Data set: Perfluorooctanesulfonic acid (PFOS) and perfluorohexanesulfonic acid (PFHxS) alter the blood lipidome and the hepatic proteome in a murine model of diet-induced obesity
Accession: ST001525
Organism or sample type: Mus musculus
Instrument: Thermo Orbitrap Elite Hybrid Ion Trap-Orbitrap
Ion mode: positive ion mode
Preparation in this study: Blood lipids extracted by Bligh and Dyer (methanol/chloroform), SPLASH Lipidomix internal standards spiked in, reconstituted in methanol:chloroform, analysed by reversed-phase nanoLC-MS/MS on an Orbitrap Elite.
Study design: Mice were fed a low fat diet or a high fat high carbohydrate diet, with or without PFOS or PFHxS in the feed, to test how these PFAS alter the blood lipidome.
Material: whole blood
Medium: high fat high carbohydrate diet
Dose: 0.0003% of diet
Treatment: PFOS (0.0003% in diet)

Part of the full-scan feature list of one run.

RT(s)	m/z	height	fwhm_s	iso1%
2076	379.246	1.1e3	83	-
2076	639.088	9.9e2	34	-
2076	620.435	9.5e2	18	-
2076	491.085	9.5e2	35	-
2078	363.214	2.9e3	165	-
2078	399.046	1.6e3	177	-
2078	384.080	1.2e3	49	-
2078	924.268	1.0e3	53	-
2078	545.114	1.0e3	25	-
2078	621.076	1.0e3	53	-
2078	499.146	9.7e2	22	-
2080	407.117	1.3e3	77	-
2080	479.261	1.2e3	32	-
2080	763.491	1.1e3	57	-
2080	457.044	1.0e3	79	-
2080	417.261	1.0e3	55	-
2080	926.267	9.8e2	14	-
2080	445.292	9.8e2	22	-
2082	504.118	2.1e4	10	28
2082	362.238	4.6e3	153	-
2082	502.086	1.8e3	115	-
2082	419.277	1.0e3	50	-
2082	363.022	1.0e3	29	-
2084	537.148	2.7e3	125	-
2084	373.256	2.3e3	113	-
2084	403.246	2.2e3	139	-
2084	567.047	1.5e3	66	-
2084	375.060	1.4e3	15	-
2084	487.279	1.1e3	46	-
2084	691.416	1.1e3	28	-
2089	489.106	8.2e3	125	14
2089	379.263	2.5e3	145	-
2089	503.084	2.1e3	76	-
2092	443.151	8.8e3	28	16
2092	501.086	5.3e3	97	-
2092	350.144	3.8e3	28	-
2092	387.088	3.1e3	26	-
2092	384.329	1.2e3	57	-
2092	443.277	1.2e3	144	-
2096	555.175	7.6e3	149	-
2096	435.134	3.5e3	14	-
2096	608.367	1.4e3	40	81
2096	435.148	1.2e3	55	-
2098	575.103	3.0e3	103	-
2098	393.210	2.1e3	153	-
2098	375.047	1.3e3	20	-
2098	663.384	1.1e3	14	-
2098	459.096	1.1e3	56	-
2102	491.051	1.6e4	158	-
2102	493.047	2.9e3	41	-
2102	660.906	2.2e3	38	55
2102	674.406	2.0e3	28	80
2102	453.140	2.0e3	165	-
2102	682.920	1.8e3	43	71
2102	691.433	1.4e3	25	-
2102	737.937	1.3e3	21	-
2102	726.945	1.3e3	18	-
2102	647.406	1.2e3	21	-
2105	367.246	4.0e3	16	-
2105	532.114	3.8e3	16	-
2105	652.393	2.3e3	29	70
2105	649.884	2.0e3	25	57
2105	630.380	1.9e3	37	85
2105	696.419	1.9e3	43	61
2105	669.419	1.8e3	25	-
2105	671.897	1.8e3	34	88
2105	638.892	1.7e3	20	-
2105	616.880	1.7e3	22	-
2105	439.230	1.6e3	160	-
2105	713.446	1.5e3	18	64
2105	704.932	1.5e3	18	92
2105	461.287	1.4e3	175	-
2105	586.354	1.3e3	29	-
2105	581.364	1.3e3	39	-
2105	605.858	1.2e3	25	-
2105	627.871	1.2e3	28	-
2105	674.375	1.2e3	25	-
2105	639.087	1.0e3	24	-
2110	693.910	2.4e3	40	65
2110	437.236	1.9e3	125	-
2110	715.924	1.5e3	32	78
2110	652.362	1.5e3	25	-
2110	718.433	1.5e3	28	82
2110	382.044	1.4e3	182	-
2110	696.389	1.3e3	25	-
2110	735.459	1.2e3	12	-
2110	741.979	1.0e3	32	-
2112	481.262	1.4e3	68	-
2114	398.066	4.2e3	13	-
2114	576.104	1.4e3	97	-
2114	361.162	1.1e3	23	-
2117	563.130	2.1e3	14	-
2117	353.071	1.5e3	134	-
2117	397.060	1.4e3	112	-
2121	405.261	1.0e4	249	26
2121	551.107	5.2e3	17	33
2121	573.088	3.9e3	11	-
2121	382.283	2.4e3	148	-
2121	401.214	1.3e3	18	-
2121	389.305	1.2e3	80	-
2123	533.097	2.2e4	14	27
2123	385.274	3.3e3	41	28
2123	577.102	1.4e3	72	-
2123	507.065	1.2e3	46	-
2123	497.166	1.1e3	89	-
2124	433.090	1.1e3	17	-
2124	680.393	1.1e3	14	-
2125	428.197	2.2e4	8	-
2125	401.252	2.7e3	20	-
2125	621.416	2.2e3	18	-
2125	526.291	1.7e3	39	-
2125	375.060	1.5e3	18	-
2125	622.898	1.3e3	18	-
2125	466.128	1.2e3	74	-
2125	423.199	1.1e3	17	-
2128	357.260	2.2e3	276	-
2128	675.438	1.2e3	29	-
2128	702.406	1.1e3	18	-
2128	459.272	9.8e2	19	-
2131	387.181	1.8e4	9	-
2131	384.098	8.8e3	13	-
2135	395.168	1.9e3	19	-
2135	435.272	1.6e3	77	-
2135	719.464	1.2e3	59	-
2135	434.082	1.0e3	44	-
2137	359.102	9.2e3	11	-
2137	629.193	4.0e3	98	56
2137	381.085	3.3e3	11	-
2137	502.291	3.1e3	43	32
2137	362.913	1.9e3	126	-
2137	524.273	1.7e3	46	-
2137	479.332	1.4e3	145	-
2137	387.289	1.2e3	46	-
2137	395.081	1.1e3	17	-
2139	615.369	2.9e3	48	-
2139	420.992	2.4e3	165	-
2139	736.496	1.9e3	10	-
2139	787.522	1.8e3	91	-
2139	396.062	1.7e3	96	-
2139	571.343	1.3e3	67	-
2139	637.414	1.2e3	11	-
2139	440.088	1.1e3	40	-
2139	704.210	1.1e3	36	-
2139	536.966	1.0e3	19	-
2139	656.404	1.0e3	27	-
2139	777.230	9.6e2	28	-
2142	496.339	3.6e3	250	-
2142	391.246	2.0e3	136	-
2142	361.273	1.9e3	48	-
2142	654.440	1.4e3	84	-
2142	495.125	1.4e3	7	-
2142	700.430	1.3e3	56	-
2142	710.146	1.1e3	29	-
2142	812.613	1.1e3	19	-
2142	564.126	9.9e2	34	-
2143	532.113	3.6e3	13	51
2143	725.466	2.3e3	75	-
2143	398.041	1.9e3	154	-
2143	681.440	1.6e3	40	-
2145	628.192	7.5e3	109	-
2145	698.466	2.9e3	46	49
2145	1073.306	1.4e3	87	71
2145	492.807	1.3e3	35	-
2145	353.267	1.3e3	149	-
2145	371.240	1.1e3	17	-
2145	479.297	1.0e3	40	-
2145	459.803	9.8e2	32	-
2148	742.492	4.0e3	73	-
2148	835.500	2.7e3	68	-
2148	769.492	2.3e3	25	36
2148	655.314	1.1e3	40	-
2148	783.184	9.6e2	17	-
2152	703.422	5.6e3	77	-
2152	659.396	4.6e3	82	35
2152	791.473	4.5e3	68	-
2152	603.332	3.5e3	13	-
2152	429.217	2.9e3	19	-
2152	389.230	1.8e3	150	-
2152	879.526	1.8e3	82	-
2152	433.256	1.4e3	218	-
2152	448.780	1.3e3	25	-
2152	514.820	1.3e3	23	-
2152	642.403	1.3e3	23	-
2152	429.747	1.1e3	52	-
2156	691.385	4.7e3	16	-
2156	647.358	4.1e3	16	-
2156	735.411	3.9e3	12	-
2156	653.332	3.7e3	27	35
2156	697.359	3.5e3	63	37
2156	779.437	3.0e3	12	-
2156	730.455	2.9e3	16	-
2156	609.306	2.7e3	65	-
2156	686.429	2.7e3	16	-
2156	631.351	2.4e3	68	-
2156	741.385	2.4e3	62	-
2156	675.377	2.4e3	60	-
2156	719.403	2.3e3	66	-
2156	774.481	2.1e3	19	-
2156	451.258	2.0e3	89	-
2156	430.888	1.9e3	14	-
2156	713.428	1.8e3	12	-
2156	785.411	1.7e3	64	-
2156	445.239	1.7e3	16	-
2156	669.403	1.6e3	32	-
2156	587.325	1.6e3	71	-
2156	565.281	1.5e3	43	-
2156	763.429	1.4e3	51	-
2156	692.404	1.3e3	40	-
2156	470.794	1.2e3	62	-
2156	807.455	1.1e3	25	-
2158	473.773	9.5e2	29	-
2160	358.248	8.7e3	10	-
2160	768.535	8.4e3	10	45
2160	421.317	5.4e3	20	27
2160	351.120	3.0e3	10	-
2160	431.262	1.6e3	14	-
2160	449.348	1.6e3	18	-
2160	414.206	1.5e3	10	-
2162	414.215	1.0e4	16	19
2162	751.509	5.9e3	10	-
2162	382.208	1.7e3	14	-
2162	475.287	1.2e3	18	-
2168	383.080	1.9e4	14	13
2168	350.987	1.4e4	14	-
2168	786.518	4.4e3	79	-
2168	352.984	3.7e3	14	-
2168	473.272	2.3e3	108	-
2168	704.424	2.2e3	36	-
2168	464.208	1.9e3	18	-
2168	792.477	1.7e3	108	-
2168	455.084	1.3e3	24	-
2168	613.338	1.2e3	29	-
2168	736.431	1.0e3	41	-
2171	747.447	5.5e3	86	36
2171	830.544	3.8e3	72	44
2171	399.272	3.7e3	28	-
2171	616.174	2.6e3	27	-
2171	383.295	2.5e3	91	-
2171	367.085	2.5e3	52	-
2171	622.405	2.3e3	219	-
2171	874.570	2.2e3	79	-
2171	385.178	1.7e3	94	-
2171	918.597	1.4e3	46	-
2171	504.344	1.3e3	204	-
2171	836.503	1.3e3	66	-
2171	650.437	1.2e3	28	-
2171	638.107	1.0e3	31	-
2176	463.131	2.1e4	88	30
2176	381.101	1.8e4	85	11
2176	365.284	4.9e3	135	-
2176	480.157	3.4e3	28	-
2176	746.523	2.4e3	49	42
2176	370.295	1.8e3	15	-
2176	743.495	1.7e3	82	-
2176	383.243	1.4e3	31	-
2176	492.808	1.4e3	40	-
2176	790.552	1.3e3	32	-
2176	746.463	1.2e3	19	-
2176	1146.324	1.1e3	20	-
2176	363.250	1.0e3	21	-
2176	451.125	1.0e3	17	-
2180	381.280	1.5e4	114	-
2180	478.329	4.2e3	193	-
2180	556.172	3.4e3	85	-
2180	443.298	2.7e3	75	-
2180	373.220	2.4e3	18	-
2180	1037.268	2.0e3	56	81
2180	531.349	1.7e3	34	-
2180	495.284	1.7e3	95	-
2180	377.230	1.5e3	87	-
2180	423.235	1.5e3	49	-
2180	721.942	1.5e3	28	-
2180	399.046	1.4e3	21	-
2180	365.136	1.1e3	32	-
2180	396.976	1.1e3	30	-
2180	418.016	1.1e3	98	-
2183	423.142	4.0e3	14	-
2183	702.497	2.5e3	59	-
2183	374.102	2.3e3	84	-
2183	619.400	2.3e3	66	-
2183	379.086	2.1e3	37	-
2183	459.024	1.9e3	86	-
2183	751.478	1.7e3	34	-
2183	1072.305	1.3e3	89	-
2183	724.952	1.2e3	30	-
2183	379.210	1.1e3	33	-
2186	395.063	8.7e3	88	-
2186	379.122	5.8e3	86	-
2186	473.057	2.5e3	94	-
2186	526.291	2.4e3	59	-
2186	663.426	2.1e3	54	-
2186	707.452	2.0e3	59	-
2186	575.374	2.0e3	38	-
2186	614.445	1.6e3	47	-
2186	448.781	1.2e3	18	-
2186	655.314	1.1e3	23	-
2189	491.248	4.5e3	10	-
2189	502.292	3.8e3	66	-
2189	658.471	2.1e3	63	-
2189	549.037	1.4e3	64	-
2189	614.385	1.3e3	25	-
2189	641.066	1.1e3	38	-
2189	471.115	1.1e3	25	-
2189	502.087	1.0e3	37	-
2191	352.083	2.0e3	11	-
2191	487.323	1.8e3	87	-
2196	773.376	1.6e4	9	-
2196	404.220	5.1e3	9	-
2196	367.332	4.9e3	11	-
2196	425.149	3.6e3	9	-
2196	426.358	1.1e3	43	-
2205	431.069	1.1e4	134	-
2205	448.217	4.4e3	11	-
2205	431.191	3.0e3	14	-
2205	458.099	1.8e3	218	-
2205	567.065	1.5e3	102	-
2207	473.040	1.4e4	50	23
2207	400.249	7.2e3	11	-
2207	447.100	6.7e3	155	-
2207	439.089	3.9e3	88	32
2207	475.055	3.5e3	182	38
2207	367.209	3.2e3	16	-
2207	433.047	3.2e3	160	-
2207	382.283	2.9e3	129	-
2207	469.081	2.8e3	151	-
2207	547.355	2.3e3	230	-
2207	421.232	2.3e3	109	-
2207	367.300	2.0e3	94	-
2207	425.128	1.7e3	74	-
2207	433.292	1.6e3	47	-
2207	1147.325	1.3e3	105	-
2207	1146.324	1.1e3	55	-
2207	700.430	1.1e3	28	-
2207	497.166	1.1e3	48	-
2207	455.313	1.0e3	27	-
2212	471.060	1.2e4	158	30
2212	507.363	9.6e3	248	-
2212	387.272	5.1e3	13	-
2212	353.344	2.6e3	77	-
2212	360.066	1.9e3	70	-
2212	381.298	1.8e3	135	-
2212	655.314	1.2e3	92	-
2216	417.282	1.0e4	14	-
2216	529.137	5.9e3	131	33
2216	389.266	2.7e3	40	-
2216	762.598	1.8e3	192	-
2216	783.569	1.8e3	160	-
2216	483.115	1.7e3	209	-
2216	680.926	1.3e3	33	-
2216	650.437	1.1e3	69	-
2216	638.126	1.1e3	75	-
2216	435.148	1.0e3	65	-
2218	381.261	1.2e4	24	24
2218	393.101	1.3e3	100	-
2218	363.250	1.0e3	44	-
2222	485.360	2.4e3	145	-
2222	427.089	2.1e3	117	-
2222	443.084	1.6e3	132	-
2222	813.682	1.4e3	155	-
2222	371.277	1.3e3	21	-
2222	515.122	1.3e3	24	-
2222	503.295	1.0e3	46	-
2225	546.486	1.9e3	159	-
2225	370.086	1.0e3	18	-
2228	399.058	1.8e4	78	-
2228	365.230	2.6e3	14	-
2228	396.068	1.5e3	84	-
2228	722.503	1.1e3	19	-
2228	636.422	1.1e3	84	-
2228	437.236	1.1e3	24	-
2228	603.156	1.1e3	22	-
2228	400.343	1.0e3	24	-
2230	399.123	1.5e4	14	23
2230	419.277	2.9e3	47	-
2230	407.117	1.8e3	37	-
2230	425.110	1.6e3	158	-
2230	456.120	1.6e3	125	-
2230	595.380	1.5e3	53	-
2230	634.451	1.2e3	30	-
2230	367.070	1.1e3	108	-
2233	427.118	2.2e4	15	23
2233	594.310	4.2e3	9	-
2233	577.283	3.9e3	9	-
2233	432.068	3.3e3	118	-
2233	423.148	2.5e3	64	-
2233	551.354	1.9e3	39	-
2233	508.366	1.6e3	253	-
2233	451.320	1.5e3	9	-
2233	449.096	1.4e3	78	-
2233	406.350	1.2e3	134	-
2233	590.425	1.2e3	23	-
2233	699.929	1.2e3	28	-
2233	476.039	1.1e3	19	-
2233	420.030	1.0e3	49	-
2233	1115.285	9.8e2	22	-
2236	565.069	7.5e3	155	-
2236	417.017	4.0e3	313	-
2236	401.054	2.6e3	73	-
2236	463.303	2.4e3	45	-
2236	517.065	1.5e3	96	-
